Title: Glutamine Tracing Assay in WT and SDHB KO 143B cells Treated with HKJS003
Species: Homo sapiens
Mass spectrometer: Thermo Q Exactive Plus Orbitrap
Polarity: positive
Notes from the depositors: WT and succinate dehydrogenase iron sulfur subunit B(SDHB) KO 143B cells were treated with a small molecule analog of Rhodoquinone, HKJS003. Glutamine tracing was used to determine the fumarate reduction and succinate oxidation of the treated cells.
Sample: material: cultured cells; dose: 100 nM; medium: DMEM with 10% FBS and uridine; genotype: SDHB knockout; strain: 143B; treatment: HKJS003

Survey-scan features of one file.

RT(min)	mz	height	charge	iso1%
10.93	474.992	4.2e4	-	-
10.93	164.921	3.8e4	-	-
10.93	140.011	3.4e4	-	-
10.93	340.019	3.3e4	-	-
10.93	206.191	2.6e4	-	-
10.96	547.972	4.8e5	1	26
10.96	530.034	3.3e5	1	16
10.96	506.959	2.7e5	-	-
10.96	506.945	2.1e5	1	34
10.96	183.965	5.1e4	-	-
10.96	244.024	4.4e4	-	-
10.96	649.979	3.8e4	-	-
10.96	313.321	3.3e4	-	-
10.96	106.087	3.2e4	-	-
10.96	289.274	3.0e4	-	-
10.96	251.185	2.7e4	-	-
10.96	165.071	2.6e4	-	-
10.98	100.113	6.3e5	-	-
10.98	96.081	3.9e5	-	-
10.98	552.017	4.9e4	-	-
10.98	310.009	4.9e4	-	-
10.98	120.091	4.7e4	-	-
10.98	524.956	4.7e4	-	-
10.98	561.969	3.9e4	-	-
10.98	522.932	3.7e4	-	-
10.98	371.266	3.5e4	-	-
10.98	142.142	3.4e4	-	-
10.98	107.079	3.2e4	-	-
10.98	168.978	2.6e4	-	-
11.01	528.943	7.2e4	-	-
11.01	91.055	5.6e4	-	-
11.01	375.224	4.8e4	-	-
11.01	297.057	3.9e4	-	-
11.01	202.144	3.1e4	-	-
11.01	552.001	2.7e4	-	-
11.03	188.116	4.7e4	-	-
11.03	230.175	3.9e4	-	-
11.03	331.007	3.3e4	-	-
11.03	313.176	2.8e4	-	-
11.03	117.139	2.6e4	-	-
11.05	74.095	1.5e5	-	-
11.05	846.951	3.8e4	-	-
11.05	170.081	2.8e4	-	-
11.05	150.055	2.7e4	-	-
11.08	133.099	9.9e4	-	-
11.08	344.072	3.5e4	-	-
11.08	174.113	3.1e4	-	-
11.10	824.972	4.0e4	-	-
11.10	339.055	3.9e4	-	-
11.10	164.128	3.5e4	-	-
11.10	159.100	3.0e4	-	-
11.10	149.060	2.9e4	-	-
11.10	169.170	2.8e4	-	-
11.13	114.092	5.6e5	-	-
11.13	322.993	4.0e5	1	9
11.13	341.003	2.4e5	-	-
11.13	400.970	1.0e5	-	-
11.13	702.981	6.3e4	-	-
11.13	440.963	6.2e4	-	-
11.13	403.998	4.7e4	-	-
11.13	460.950	4.1e4	-	-
11.13	680.999	4.0e4	-	-
11.15	362.985	4.3e5	1	9
11.15	386.061	1.3e5	-	-
11.15	724.963	4.8e4	-	-
11.15	400.941	4.6e4	-	-
11.15	382.959	3.6e4	-	-
11.15	685.204	3.4e4	-	-
11.15	536.374	3.3e4	-	-
11.15	279.102	2.8e4	-	-
11.15	241.216	2.8e4	-	-
11.18	606.085	6.0e4	-	-
11.18	406.949	5.2e4	-	-
11.18	422.952	4.1e4	-	-
11.18	446.028	4.0e4	-	-
11.18	148.061	3.3e4	-	-
11.18	180.067	2.6e4	-	-
11.20	384.967	2.1e5	-	-
11.20	106.053	4.9e4	-	-
11.20	208.133	4.0e4	-	-
11.20	133.086	2.6e4	-	-
11.20	133.080	2.6e4	-	-
11.20	272.186	2.6e4	-	-
11.22	358.234	3.6e4	-	-
11.22	198.113	3.1e4	-	-
11.22	167.090	2.9e4	-	-
11.25	100.113	6.4e5	-	-
11.25	484.989	6.2e5	1	11
11.25	483.992	2.6e5	-	-
11.25	505.961	4.7e4	-	-
11.25	507.960	4.0e4	-	-
11.25	107.071	3.3e4	-	-
11.25	255.055	3.1e4	-	-
11.27	131.163	4.3e5	-	-
11.27	353.003	4.0e4	-	-
11.27	257.153	4.0e4	-	-
11.30	506.972	5.9e4	-	-
11.30	180.102	3.4e4	-	-
11.30	196.133	3.0e4	-	-
11.30	313.322	2.7e4	-	-
11.32	127.123	3.3e4	-	-
11.32	113.048	3.0e4	-	-
11.35	306.093	4.7e4	-	-
11.35	344.185	3.4e4	-	-
11.35	610.185	3.1e4	-	-
11.35	191.139	3.1e4	-	-
11.35	111.075	3.1e4	-	-
11.35	101.060	2.9e4	-	-
11.35	137.065	2.7e4	-	-
11.35	87.045	2.6e4	-	-
11.37	86.097	4.7e5	-	-
11.37	206.055	6.0e4	-	-
11.37	106.053	4.3e4	-	-
11.37	495.076	3.7e4	-	-
11.37	117.068	3.4e4	-	-
11.37	134.094	3.3e4	-	-
11.37	159.077	2.7e4	-	-
11.37	759.222	2.6e4	-	-
11.39	177.087	1.8e5	-	-
11.39	91.055	5.7e4	-	-
11.39	142.142	4.3e4	-	-
11.39	232.170	3.8e4	-	-
11.42	155.079	7.4e4	-	-
11.42	132.056	4.2e4	-	-
11.44	177.061	4.5e4	-	-
11.44	157.097	4.5e4	-	-
11.44	233.655	3.7e4	-	-
11.44	158.081	3.6e4	-	-
11.44	121.101	3.1e4	-	-
11.44	131.156	2.6e4	-	-
11.47	131.086	8.0e4	-	-
11.47	223.169	4.2e4	-	-
11.47	172.146	2.9e4	-	-
11.47	152.082	2.9e4	-	-
11.49	347.076	3.2e4	-	-
11.49	280.163	3.2e4	-	-
11.49	383.014	2.9e4	-	-
11.49	280.984	2.6e4	-	-
11.51	126.078	4.0e4	-	-
11.51	205.086	3.2e4	-	-
11.51	269.248	3.1e4	-	-
11.51	289.274	2.7e4	-	-
11.54	91.053	3.7e4	-	-
11.54	341.060	3.5e4	-	-
11.54	111.044	2.7e4	-	-
11.56	373.032	1.1e5	-	-
11.56	424.102	9.1e4	-	-
11.56	188.176	3.7e4	-	-
11.56	182.118	3.3e4	-	-
11.56	163.075	3.2e4	-	-
11.59	340.063	1.8e5	-	-
11.59	112.087	1.4e5	-	-
11.59	255.196	3.8e4	-	-
11.59	362.045	3.7e4	-	-
11.59	129.055	3.4e4	-	-
11.59	168.978	3.1e4	-	-
11.59	225.173	3.0e4	-	-
11.59	150.055	2.7e4	-	-
11.61	345.080	2.2e5	-	-
11.61	346.077	1.3e5	-	-
11.61	189.135	9.1e4	-	-
11.61	106.053	4.0e4	-	-
11.61	240.142	3.1e4	-	-
11.61	368.059	3.1e4	-	-
11.61	205.118	2.8e4	-	-
11.64	399.034	1.5e5	-	-
11.64	367.062	5.4e4	-	-
11.64	82.066	3.6e4	-	-
11.64	218.984	3.2e4	-	-
11.64	132.066	3.1e4	-	-
11.64	238.953	2.8e4	-	-
11.64	128.082	2.8e4	-	-
11.66	146.165	3.2e5	-	-
11.66	394.017	1.2e5	-	-
11.66	380.044	5.4e4	-	-
11.66	183.111	4.9e4	-	-
11.66	118.083	4.7e4	-	-
11.66	147.078	4.6e4	-	-
11.66	158.137	3.1e4	-	-
11.66	303.921	2.8e4	-	-
11.68	100.113	6.3e5	-	-
11.68	185.129	2.0e5	2	23
11.68	379.047	1.2e5	-	-
11.68	400.031	1.1e5	1	26
11.68	374.030	9.0e4	-	-
11.68	255.055	3.7e4	-	-
11.68	210.113	2.9e4	-	-
11.68	383.218	2.8e4	-	-
11.68	278.910	2.7e4	-	-
11.71	372.035	5.9e5	-	-
11.71	378.049	4.4e5	-	-
11.71	425.989	3.4e4	-	-
11.71	187.181	3.3e4	-	-
11.71	159.100	2.8e4	-	-
11.71	376.048	2.7e4	-	-
11.73	431.006	4.4e4	-	-
11.73	440.996	3.8e4	-	-
11.73	97.040	3.2e4	-	-
11.73	200.165	3.1e4	-	-
11.76	410.021	1.3e5	-	-
